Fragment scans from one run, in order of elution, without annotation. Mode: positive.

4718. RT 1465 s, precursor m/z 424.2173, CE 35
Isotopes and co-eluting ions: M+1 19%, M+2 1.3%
strong (>30%): 388.9162
medium (5-30%): 307.1324
weak (<5%): 288.9854 370.9786 406.2747 269.1282

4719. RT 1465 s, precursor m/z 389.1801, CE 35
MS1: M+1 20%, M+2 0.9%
strong (>30%): 269.0804 288.9060 126.9934 287.0115 270.9220
medium (5-30%): 371.1861 187.0349 209.1416 288.2244
weak (<5%): 144.9835 253.0334 353.1905 227.0551 245.1817 163.0083

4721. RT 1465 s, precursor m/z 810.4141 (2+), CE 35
strong (>30%): 736.6259
medium (5-30%): 680.5242 679.7949 1164.4464 737.5757 788.0590 722.6902 801.7484 1165.5337 1221.5786 666.5434 1065.4443 1066.4943 665.8311 1222.5344
weak (<5%): 793.3826 1166.4675 794.0558 727.8621 994.3470 789.0338 330.9887 337.0258 681.5753 792.7206 308.2424 349.0163 723.5455

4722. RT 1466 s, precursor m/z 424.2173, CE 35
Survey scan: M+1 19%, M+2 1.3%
strong (>30%): 390.0361 389.4341
medium (5-30%): 407.1947 333.1697 307.0354 307.8826 273.1009 351.1984
weak (<5%): 372.0536 365.2884 406.2697 407.9775 388.2373 288.8676 270.1691 162.9253 245.2718 371.2745 289.9292

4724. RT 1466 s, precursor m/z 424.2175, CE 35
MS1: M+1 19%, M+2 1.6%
strong (>30%): 389.0522
medium (5-30%): 388.4376 306.8625
weak (<5%): 406.6895 289.0666 370.9764 269.2238

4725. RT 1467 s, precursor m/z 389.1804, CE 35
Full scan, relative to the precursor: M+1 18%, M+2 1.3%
strong (>30%): 269.1616 288.8760 127.0520 287.0160 270.9784
medium (5-30%): 371.1086 187.0743 209.1224 145.0180
weak (<5%): 253.0973 370.3900 353.1224 227.2150 163.0529 245.2249 349.0423

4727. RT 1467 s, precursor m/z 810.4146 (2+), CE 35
strong (>30%): 736.5759 679.7527
medium (5-30%): 680.4818 737.5230 1164.4414 801.7454 722.6307 1165.4863 787.8265 788.5974 793.0975 1065.4858 665.8120 666.5090 1221.5283 1222.5436
weak (<5%): 1166.5253 727.7121 1066.4626 994.4066 723.5873 308.1560 681.3286 794.0400 1223.6022 456.2161 337.1517 995.6033

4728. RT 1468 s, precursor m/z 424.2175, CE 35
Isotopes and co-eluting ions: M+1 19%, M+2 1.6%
strong (>30%): 390.1656 389.3790
medium (5-30%): 407.2341 307.8553 333.1533 372.0508 306.8470 289.9577
weak (<5%): 407.9587 289.0529 270.1692

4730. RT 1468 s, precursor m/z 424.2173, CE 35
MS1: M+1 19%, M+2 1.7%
strong (>30%): 388.9192
medium (5-30%): 307.0050
weak (<5%): 288.8822 406.7826 306.3792 269.2175 163.0299

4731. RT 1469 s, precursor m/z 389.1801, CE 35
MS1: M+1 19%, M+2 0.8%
strong (>30%): 269.1237 126.9926 289.1331 286.9858 270.9059 371.1522
medium (5-30%): 349.0219 186.9665 209.1466 370.2511 144.9287 331.0423
weak (<5%): 343.1148 253.0420 347.0013 163.0568 245.1098 227.2233 353.1938 168.9735

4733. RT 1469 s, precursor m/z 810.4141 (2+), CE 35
strong (>30%): 736.5605 680.0316
medium (5-30%): 737.4974 1164.4739 666.0860 1165.4894 801.7798 681.0576 723.0331 788.5353 787.8077 1065.4369 722.3320 1221.4270 1222.4851 793.3149
weak (<5%): 1166.4688 994.4670 794.0711 728.0112 1066.4882 1223.5354 308.2130 802.5225 456.2429 538.3510 780.2155 667.0831

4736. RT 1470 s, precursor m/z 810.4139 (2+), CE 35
strong (>30%): 736.6079 679.8840
medium (5-30%): 680.6403 1164.5083 737.5703 788.1180 722.6484 802.0258 1165.4756 665.9059 1065.4312 1221.4634 793.1387 666.6276 1222.5056 728.0378
weak (<5%): 1066.4976 1166.4851 789.1200 994.4345 308.2216 794.0505 801.4178 456.2393 723.7233 671.8924 727.4340

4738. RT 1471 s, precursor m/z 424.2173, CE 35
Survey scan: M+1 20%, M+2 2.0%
strong (>30%): 388.8767
medium (5-30%): 307.1021 406.8288
weak (<5%): 411.9314 289.0067 371.1024 269.1508 405.3666 163.0069

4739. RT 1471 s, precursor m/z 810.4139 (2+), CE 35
strong (>30%): 736.4417 737.1241 801.7336 680.5207
medium (5-30%): 679.8063 1164.4049 1165.4812 788.6040 787.7698 1065.4222 723.1642 665.8322 1221.5017 722.4021 666.5445 793.0655 738.1048 1222.5294 802.4883 681.5924 727.5514 994.3898 1066.4563
weak (<5%): 1166.5403 794.0038 308.2443 456.3064 1223.5435

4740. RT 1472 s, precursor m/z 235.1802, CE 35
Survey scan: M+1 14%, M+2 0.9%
strong (>30%): 166.0997 86.0453 87.0750
medium (5-30%): 151.1157

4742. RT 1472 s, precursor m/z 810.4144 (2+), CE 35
strong (>30%): 736.8442 679.9890
medium (5-30%): 1164.4463 801.8166 666.1415 722.6710 680.9951 1165.4619 788.5497 787.7273 1065.3721 1221.4073
weak (<5%): 1222.4963 793.2457 1166.5439 1066.3765 994.3858 723.6523 793.9869 727.6512 995.3802 736.0281 1223.5715

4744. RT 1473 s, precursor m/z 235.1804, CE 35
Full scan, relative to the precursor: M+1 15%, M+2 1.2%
strong (>30%): 86.0799
medium (5-30%): 166.0479 87.1043
weak (<5%): 151.1824

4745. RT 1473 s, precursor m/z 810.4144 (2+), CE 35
strong (>30%): 737.0748 736.3710 680.5043 679.8187 801.7682 1164.5046
medium (5-30%): 788.5762 1165.5548 666.0927 802.4490 1221.4955 1065.4641 738.0815 787.7783 723.0323 722.3797 1222.4933 681.5040 794.1548 994.2769 1066.4597 1166.5598 793.2982 727.6158 995.4004
weak (<5%): 308.3035 456.2620 439.2463

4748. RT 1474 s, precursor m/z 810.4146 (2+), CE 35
strong (>30%): 736.3799 737.0640 680.4952 679.8129
medium (5-30%): 1164.4281 801.7704 666.0945 722.6047 1165.4705 787.8574 788.5495 1065.4271 1221.5039 994.3433 792.9778 737.9809 1222.5300 1066.4714 728.1603 1166.5438 794.1135 667.0395
weak (<5%): 802.5239 681.4632 723.4328 995.3637 456.1899 1223.5111

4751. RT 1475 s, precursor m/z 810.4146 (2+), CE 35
strong (>30%): 736.4021 737.0837 680.0831 801.9844 1164.4397
medium (5-30%): 788.5350 666.0386 722.6000 1165.5266 681.0499 787.7899 1065.4968 1221.5854 1066.4888 738.0580 793.9811 801.3815 1222.5393 1166.5282 994.3440 723.5381 793.1282
weak (<5%): 727.6173 456.1793 666.9816 308.2864 995.4700 728.4395

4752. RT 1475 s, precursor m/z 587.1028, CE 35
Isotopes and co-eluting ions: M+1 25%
strong (>30%): 417.1572 237.0598
medium (5-30%): 261.0923 279.1661 247.0867 416.4786 567.9326 191.1071 368.1400 569.0853 265.0657 449.1860 399.0834 209.1546 181.0856
weak (<5%): 314.2034 398.1711 233.1291 367.1385 243.0967 369.0963 380.1284 379.2100 313.1383 219.0947

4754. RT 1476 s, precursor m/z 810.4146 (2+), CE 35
strong (>30%): 736.3616 737.0363 680.4889 679.8010 1164.4741
medium (5-30%): 788.0427 1165.4958 801.7974 666.5154 723.1151 1065.4521 665.8315 1221.4558 722.4121 1222.5288 789.0492 1066.4285 793.1663 737.9582 994.3118 1166.5981 727.7617 681.3340 308.1090
weak (<5%): 793.9255 802.5206 794.5322 456.1729

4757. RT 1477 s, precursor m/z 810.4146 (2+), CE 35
strong (>30%): 736.5940 680.0565
medium (5-30%): 801.8008 737.5250 1164.4453 681.1324 1165.5164 722.6491 787.8903 666.0336 788.5596 1221.4980 1065.3799 793.1841 802.5360 1222.5698
weak (<5%): 1166.5762 1066.4323 794.0530 994.4702 723.6162 727.7062 308.1558 456.2583 728.6811 995.5097 538.2790 667.1415

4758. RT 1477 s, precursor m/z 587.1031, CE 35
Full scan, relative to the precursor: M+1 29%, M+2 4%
strong (>30%): 417.0031 237.0524
medium (5-30%): 261.0715 279.0522 191.0583 247.0436 399.0079 264.9763 569.1415 568.1375
weak (<5%): 368.0955 181.1022 449.1402 233.0420 434.8813 209.1339 314.2505 193.0509 243.0026

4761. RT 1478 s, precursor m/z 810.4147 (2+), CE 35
strong (>30%): 737.0359 736.2941 680.0934 1164.4573
medium (5-30%): 722.5962 802.0344 681.1199 788.4802 1165.4810 666.0635 787.7593 1221.4913 1065.4432 1222.5310 994.4161 793.6061 1066.4258 727.6528 723.5455 738.0087 667.0880 1166.4280
weak (<5%): 792.7548 801.3246 308.1704 456.2175 728.7512 538.2590

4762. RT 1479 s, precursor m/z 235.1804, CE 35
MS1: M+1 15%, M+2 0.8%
strong (>30%): 86.0386
medium (5-30%): 166.0373 87.0369
weak (<5%): 151.0991

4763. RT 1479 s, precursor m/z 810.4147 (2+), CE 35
strong (>30%): 736.6152 801.8235 680.5355
medium (5-30%): 679.7867 737.6022 1164.4727 722.6524 1165.4939 788.0464 1221.4968 802.5578 665.8537 1065.4574 666.5720
weak (<5%): 793.6898 1222.5742 792.9933 788.9354 1066.5005 727.7189 994.4402 681.4324 1166.4447 456.2569 728.5364 995.4539 308.2832 794.4206

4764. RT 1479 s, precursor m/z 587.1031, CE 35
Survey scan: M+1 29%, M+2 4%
strong (>30%): 417.0020 237.0169
medium (5-30%): 279.0646 261.0711 246.9103 191.1219 398.7630 449.0363 209.1582 181.1736 265.0717 569.1881
weak (<5%): 568.2314 233.2135 368.1635 435.0712 367.2037 567.1657

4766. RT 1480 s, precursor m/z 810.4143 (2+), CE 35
strong (>30%): 736.5676 679.8321 680.4915
medium (5-30%): 737.5211 1164.4286 801.7708 666.0617 722.6342 787.9280 1165.4503 1065.4849 1221.4883 788.6371 793.5944 1222.5420
weak (<5%): 1066.4890 727.7733 994.3389 1166.4474 681.5528 723.6129 308.2102 792.7647 666.8835 794.6053 728.4909 456.2131

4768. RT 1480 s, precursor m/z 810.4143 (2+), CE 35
strong (>30%): 736.5782 680.0582
medium (5-30%): 737.5394 788.3018 801.7510 1164.4255 666.0812 722.6276 1165.5122 681.0571 1065.4224 1221.4746 802.4691 793.9167 1222.5664 1066.4464
weak (<5%): 723.6125 1166.5457 994.3882 792.8931 456.2462 666.9526 727.7436 1223.5554 780.2538 538.1604

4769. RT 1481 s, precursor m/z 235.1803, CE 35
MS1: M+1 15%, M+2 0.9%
strong (>30%): 86.0355
medium (5-30%): 166.1142 87.0659

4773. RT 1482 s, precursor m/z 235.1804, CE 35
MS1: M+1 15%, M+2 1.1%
strong (>30%): 86.0295
medium (5-30%): 166.0907 87.0866
weak (<5%): 151.0470

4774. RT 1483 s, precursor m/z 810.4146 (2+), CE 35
strong (>30%): 736.5775 680.0366 801.9510
medium (5-30%): 737.5362 1164.4917 788.1118 666.0975 722.6048 1165.4690 681.0792 1065.4119 1221.5365 793.1169 1222.5261 789.0451
weak (<5%): 1066.4128 994.4487 1166.5095 667.0449 727.8282 794.0429 723.5599 1223.4777 995.4311 308.1773 456.2478

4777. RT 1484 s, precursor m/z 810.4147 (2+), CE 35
strong (>30%): 736.5993 679.9750
medium (5-30%): 1164.4771 737.5544 666.0712 801.8132 681.0693 1165.4954 722.3632 787.8632 723.1133 788.5576 1221.4517 1065.4116 1222.5232 793.5708
weak (<5%): 1066.4937 994.4294 1166.5315 727.6321 792.7345 1223.5726 667.0974 555.3191 308.1704

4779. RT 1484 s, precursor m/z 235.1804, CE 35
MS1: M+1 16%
strong (>30%): 86.0469
medium (5-30%): 166.0855 87.1014
weak (<5%): 151.1079

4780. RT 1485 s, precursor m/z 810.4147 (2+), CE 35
strong (>30%): 736.4023 737.0511 680.0568 801.7520
medium (5-30%): 1164.4143 788.0787 1165.5015 666.0159 681.0065 722.4151 723.1373 1065.4430 738.0153 802.4107 1221.4963 1222.5453 1166.6127 793.2216 1066.4746 789.0950 994.3144 794.0572
weak (<5%): 308.1967 995.4788 666.9464 671.5247 456.2156 1067.4019

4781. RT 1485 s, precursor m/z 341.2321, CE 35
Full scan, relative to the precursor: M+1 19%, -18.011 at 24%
strong (>30%): 323.1639
medium (5-30%): 305.2607

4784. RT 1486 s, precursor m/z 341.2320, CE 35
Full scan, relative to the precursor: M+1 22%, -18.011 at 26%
strong (>30%): 323.1332
medium (5-30%): 305.3270

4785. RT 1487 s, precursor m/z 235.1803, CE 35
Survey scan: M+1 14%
strong (>30%): 86.0106
medium (5-30%): 166.0514 87.0592
weak (<5%): 151.0877

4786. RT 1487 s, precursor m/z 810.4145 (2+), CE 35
strong (>30%): 737.0593 680.1276 736.3524 801.8248 802.5271
medium (5-30%): 1164.4385 722.7126 1165.5061 788.5569 1065.4683 681.0593 665.8510 666.5234 787.8151 1222.4375 1221.4761 1066.4478 1166.5502 793.2407 994.4265
weak (<5%): 794.0758 728.4772 995.4333 308.2102 538.3101 456.1979 1223.5189 723.5848

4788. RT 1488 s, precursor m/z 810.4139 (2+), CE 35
strong (>30%): 736.3436 737.0693 680.0634
medium (5-30%): 1164.4683 801.8714 681.0040 787.9105 1065.4054 722.9341 666.5283 788.7045 1165.4276 1221.4359 722.3264 1222.5344 793.1367 738.0119 1066.4329 665.8159 994.4414 1166.4869 794.0345
weak (<5%): 308.1735 681.9595 727.9466 995.4827 456.2539 723.6213

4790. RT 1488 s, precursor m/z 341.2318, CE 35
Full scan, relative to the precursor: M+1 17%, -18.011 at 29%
strong (>30%): 323.1537
medium (5-30%): 305.1936

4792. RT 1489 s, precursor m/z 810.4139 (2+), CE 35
strong (>30%): 737.0499 680.1046 736.3561 801.8606
medium (5-30%): 802.4811 1164.4141 788.3076 1165.5190 722.7100 666.5292 681.0201 1065.4424 1221.4669 665.7919 1222.5391 1066.4781 794.0635 994.4528 1166.5713 793.2106
weak (<5%): 723.5754 308.1450 727.6765 995.3672 456.2142 1223.5786 538.3064 555.4232

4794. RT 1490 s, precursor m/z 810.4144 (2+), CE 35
strong (>30%): 736.5776 680.0665
medium (5-30%): 1164.5015 788.0667 737.5602 666.1231 1165.5192 802.0922 681.1246 722.3905 1221.4728 1065.3335 801.4652 723.1911 994.4964 793.6767
weak (<5%): 1066.4298 1166.5525 1222.4785 727.7195 788.8526 667.1682 1223.5370 456.2827 792.7776 728.5200 555.3207

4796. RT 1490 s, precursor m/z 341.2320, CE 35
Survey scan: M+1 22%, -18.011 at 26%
strong (>30%): 323.1293
medium (5-30%): 305.3715

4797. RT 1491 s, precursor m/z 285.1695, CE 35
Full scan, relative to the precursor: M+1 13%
strong (>30%): 193.1017 211.1077 267.0661
medium (5-30%): 175.1349 157.1235 147.1299 110.9465 194.1438 212.2188 133.1240
weak (<5%): 95.1160 131.0796 83.0664 119.0456 149.1099 249.2987 129.1279 121.0584

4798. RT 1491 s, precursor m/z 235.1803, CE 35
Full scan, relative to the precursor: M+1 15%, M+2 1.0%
strong (>30%): 166.0878 86.0394 87.0661
medium (5-30%): 151.0099
weak (<5%): 221.1449

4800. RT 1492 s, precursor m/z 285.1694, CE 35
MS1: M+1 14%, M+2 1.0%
strong (>30%): 193.1281 211.1245 267.1140
medium (5-30%): 175.1148 157.0982 147.1380 111.1333 212.2098 194.1275 133.0986
weak (<5%): 95.0133 83.1063 149.1207 165.0932 129.1297 249.1728

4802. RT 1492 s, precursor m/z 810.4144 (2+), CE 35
strong (>30%): 736.5621 680.0851
medium (5-30%): 737.5383 1164.4646 788.1305 722.5623 1165.4674 801.6772 681.1408 1065.4351 1221.5273 666.5305 665.9143 793.2147 1222.6045 794.0024
weak (<5%): 789.0699 1066.4839 994.3889 1166.4924 723.5403 995.3318 308.2043 727.6913 1136.5272 802.5552

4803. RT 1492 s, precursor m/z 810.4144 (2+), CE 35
strong (>30%): 736.5920 679.8991
medium (5-30%): 680.5217 737.5649 801.7292 1164.4749 788.0987 722.5718 1165.5005 666.0958 802.5328 1221.5211 1065.4580 793.1025 1222.5801
weak (<5%): 789.0629 1166.4969 681.4856 994.4538 1066.4572 794.0764 723.6258 667.0372 728.0993 308.1678 456.2298 995.4526 538.2492

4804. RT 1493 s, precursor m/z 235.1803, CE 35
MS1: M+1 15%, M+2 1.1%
strong (>30%): 166.0796 86.0341 87.0556
medium (5-30%): 151.0363
weak (<5%): 221.2204

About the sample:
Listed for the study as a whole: Jatropha curcas, blank sample
Instrument: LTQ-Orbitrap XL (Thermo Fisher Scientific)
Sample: isolate: KDRI2022_SE15_JC0001; tissue: fruit; organism: Jatropha curcas; dev stage: stage 1 (female flower-buds)
Project: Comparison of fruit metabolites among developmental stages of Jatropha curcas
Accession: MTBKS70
